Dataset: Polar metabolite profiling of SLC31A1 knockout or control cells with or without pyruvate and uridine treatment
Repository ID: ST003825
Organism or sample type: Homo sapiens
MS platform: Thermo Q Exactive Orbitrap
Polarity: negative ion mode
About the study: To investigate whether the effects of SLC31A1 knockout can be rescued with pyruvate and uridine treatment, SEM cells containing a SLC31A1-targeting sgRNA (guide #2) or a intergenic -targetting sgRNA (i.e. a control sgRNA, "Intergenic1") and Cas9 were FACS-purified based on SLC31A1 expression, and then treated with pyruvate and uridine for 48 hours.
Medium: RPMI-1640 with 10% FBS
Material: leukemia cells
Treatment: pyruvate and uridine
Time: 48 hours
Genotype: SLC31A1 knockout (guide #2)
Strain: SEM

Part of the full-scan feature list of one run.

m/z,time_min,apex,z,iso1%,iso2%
105.019,7.42,2.1e7,-,-,-
323.062,7.50,3.0e6,1,12,2
94.981,7.55,4.5e6,-,-,-
257.981,7.57,8.6e6,1,14,14
306.985,7.57,5.2e6,-,-,-
130.015,7.65,8.3e6,-,-,-
88.004,7.65,2.8e6,-,-,-
131.035,7.68,2.8e6,1,6,-
277.037,7.68,2.6e6,1,10,3
363.038,7.68,2.2e6,1,13,-
103.004,7.70,1.5e7,-,-,-
394.965,7.73,3.5e7,-,-,-
257.981,7.73,8.2e6,1,12,14
306.986,7.73,5.2e6,1,13,9
355.052,7.78,1.6e6,-,-,-
173.009,7.80,6.8e6,1,7,-
367.069,7.80,2.0e6,1,14,-
335.043,7.83,3.8e7,1,12,2
327.057,7.83,9.0e6,-,-,-
334.047,7.83,9.0e6,-,-,-
195.051,7.85,1.0e7,1,7,2
369.013,7.85,1.6e6,1,18,-
337.059,7.87,7.8e6,1,10,-
163.025,7.87,2.5e8,1,5,1
307.048,7.87,2.5e7,1,10,2
306.052,7.87,6.3e6,-,-,-
104.007,7.87,2.0e6,-,-,-
336.062,7.87,1.9e6,-,-,-
309.064,7.90,6.3e6,1,11,-
135.024,7.90,2.1e6,-,-,-
117.019,7.90,1.9e6,-,-,-
308.067,7.90,1.7e6,-,-,-
165.040,7.92,8.1e7,1,5,1
177.040,7.92,1.9e6,-,-,-
135.030,7.95,5.5e8,1,4,1
75.009,7.95,5.8e6,-,-,-
89.024,7.95,3.5e6,-,-,-
271.067,7.95,1.6e6,-,-,-
279.053,7.97,2.7e7,1,10,-
278.057,7.97,6.9e6,-,-,-
226.997,7.97,2.1e6,1,9,41
320.998,7.97,1.8e6,-,-,-
309.047,8.00,1.1e7,1,10,-
281.051,8.00,9.2e6,1,12,-
245.043,8.00,4.3e6,1,9,-
208.986,8.00,1.7e6,-,-,-
71.014,8.02,4.1e6,-,-,-
145.008,8.02,4.1e6,-,-,-
142.999,8.05,5.2e6,-,-,-
145.014,8.07,7.8e8,1,6,1
115.004,8.07,1.9e7,1,4,-
291.036,8.07,9.0e6,1,10,2
180.991,8.07,7.0e6,-,-,-
87.009,8.07,6.0e6,-,-,-
98.967,8.07,2.7e6,-,-,-
182.988,8.07,2.5e6,-,-,-
144.007,8.07,1.8e6,-,-,-
191.020,8.10,1.7e7,1,7,-
96.970,8.10,7.0e6,-,-,-
99.009,8.10,2.5e6,-,-,-
190.036,8.12,1.6e7,1,7,-
337.042,8.12,6.1e6,1,11,-
363.038,8.12,4.8e6,1,9,-
145.009,8.12,4.5e6,-,-,-
289.037,8.12,2.3e6,-,-,-
179.056,8.12,1.7e6,-,-,-
365.054,8.12,1.5e6,1,20,-
88.040,8.15,1.9e6,-,-,-
144.969,8.15,1.7e6,-,-,-
161.009,8.17,1.6e6,-,-,-
138.020,8.20,6.8e6,-,-,-
145.009,8.22,2.2e6,-,-,-
174.041,8.22,2.1e6,-,-,-
139.985,8.25,1.7e6,-,-,-
169.014,8.27,2.6e6,1,11,-
231.051,8.30,3.6e6,1,10,-
151.004,8.30,1.7e6,-,-,-
94.981,8.35,3.1e6,-,-,-
75.009,8.37,2.0e6,-,-,-
96.970,8.40,4.1e6,-,-,-
391.089,8.40,1.7e6,1,16,-
337.059,8.42,3.3e6,-,-,-
309.064,8.44,7.9e6,1,10,-
308.067,8.44,1.9e6,-,-,-
339.075,8.50,1.8e7,1,12,2
338.078,8.50,4.5e6,-,-,-
311.062,8.50,3.3e6,1,10,3
87.009,8.50,2.7e6,-,-,-
165.041,8.52,1.7e8,1,5,1
335.062,8.52,3.1e6,-,-,-
147.030,8.55,2.6e6,-,-,-
130.051,8.57,2.4e6,1,5,-
365.054,8.57,1.6e6,-,-,-
88.040,8.60,1.7e6,-,-,-
265.057,8.64,2.6e6,1,12,-
245.030,8.64,2.4e6,-,-,-
103.004,8.65,3.1e6,-,-,-
339.057,8.67,3.1e6,-,-,-
349.059,8.69,3.0e6,1,13,-
341.073,8.69,1.9e6,1,15,-
87.009,8.75,1.2e7,-,-,-
175.014,8.75,5.2e6,-,-,-
175.084,8.75,4.0e6,-,-,-
174.017,8.75,3.8e6,-,-,-
71.014,8.75,2.1e6,-,-,-
124.007,8.77,1.7e7,1,3,4
175.016,8.77,1.6e7,-,-,-
178.032,8.80,2.4e6,-,-,-
300.040,8.82,4.9e6,-,-,-
359.043,8.84,9.7e6,1,16,4
358.047,8.84,2.5e6,-,-,-
175.025,8.84,2.4e9,1,7,1
351.057,8.84,5.6e7,1,13,3
115.004,8.84,5.5e7,1,5,-
87.009,8.87,1.6e7,1,3,-
211.002,8.87,1.8e6,-,-,-
346.056,8.89,7.2e6,-,-,-
522.088,8.89,5.4e6,1,19,6
373.039,8.89,3.1e6,1,28,-
175.042,8.89,2.4e6,-,-,-
175.031,8.92,1.4e7,-,-,-
127.004,8.92,8.5e6,1,8,-
113.024,8.92,5.2e6,-,-,-
71.014,8.92,2.9e6,-,-,-
86.001,8.94,1.8e6,-,-,-
174.964,8.97,7.4e6,-,-,-
175.035,8.97,5.8e6,-,-,-
112.988,8.97,2.9e6,-,-,-
175.011,8.97,2.4e6,-,-,-
85.029,8.97,1.9e6,-,-,-
145.062,8.99,5.5e6,-,-,-
175.084,8.99,4.5e6,-,-,-
111.009,8.99,4.4e6,-,-,-
409.099,8.99,4.1e6,1,20,4
175.049,8.99,2.1e6,-,-,-
331.072,9.02,4.4e6,-,-,-
391.089,9.07,2.1e6,1,18,6
195.051,9.07,2.1e6,-,-,-
131.046,9.09,2.2e6,-,-,-
406.009,9.09,1.7e6,1,16,4
175.088,9.14,2.3e6,-,-,-
247.046,9.14,1.7e6,-,-,-
321.047,9.19,1.6e6,1,16,-
394.966,9.21,1.4e7,1,17,10
306.986,9.21,1.6e6,1,14,10
367.052,9.21,1.0e7,1,14,-
94.981,9.21,4.5e6,-,-,-
135.030,9.21,4.5e6,-,-,-
277.944,9.21,4.4e6,-,-,-
385.063,9.21,3.5e6,1,15,-
323.063,9.21,2.3e6,-,-,-
375.038,9.21,1.9e6,1,13,3
94.981,9.31,5.0e6,-,-,-
175.018,9.31,3.2e6,1,8,-
305.052,9.34,2.4e6,-,-,-
335.062,9.34,2.3e6,1,14,-
146.046,9.39,5.8e7,1,6,1
128.035,9.41,9.0e6,-,-,-
277.057,9.44,8.3e6,-,-,-
435.079,9.46,9.3e6,1,18,4
174.041,9.46,6.9e6,1,5,-
75.009,9.54,1.2e7,-,-,-
96.970,9.54,5.3e6,-,-,-
123.999,9.54,1.8e6,-,-,-
182.059,9.56,5.0e6,1,6,-
244.059,9.56,3.2e6,1,7,5
503.055,9.59,2.0e7,-,-,-
135.030,9.59,7.0e6,-,-,-
351.057,9.59,2.1e6,1,12,12
335.043,9.59,2.0e6,1,7,-
257.981,9.59,1.8e6,-,-,-
505.052,9.60,2.0e6,-,-,-
75.009,9.61,1.2e7,1,2,1
304.061,9.61,1.1e7,1,10,5
504.058,9.63,3.8e6,-,-,-
506.058,9.63,1.9e6,1,19,-
94.981,9.66,5.2e6,-,-,-
135.030,9.66,4.1e6,-,-,-
171.007,9.71,2.9e6,-,-,-
101.024,9.71,2.7e6,-,-,-
409.044,9.81,7.2e6,1,14,4
401.058,9.81,7.0e6,1,14,4
419.068,9.81,5.8e6,1,15,4
165.041,9.81,4.5e6,1,6,-
383.047,9.81,4.2e6,1,15,-
391.033,9.81,2.5e6,1,16,-
339.058,9.81,1.6e6,1,16,-
191.020,9.83,4.5e7,1,7,1
85.029,9.83,2.9e6,1,5,-
147.030,9.86,6.5e7,1,6,1
129.019,9.86,4.0e7,1,5,-
426.023,9.86,2.0e7,1,11,3
87.009,9.86,1.5e7,-,-,-
117.019,9.86,5.5e6,1,5,-
99.009,9.86,5.1e6,1,5,-
111.009,9.88,9.8e6,1,5,-
164.057,9.88,4.2e6,1,6,-
83.014,9.88,1.9e6,-,-,-
209.030,9.91,1.5e7,1,8,1
606.075,9.91,8.9e6,1,21,5
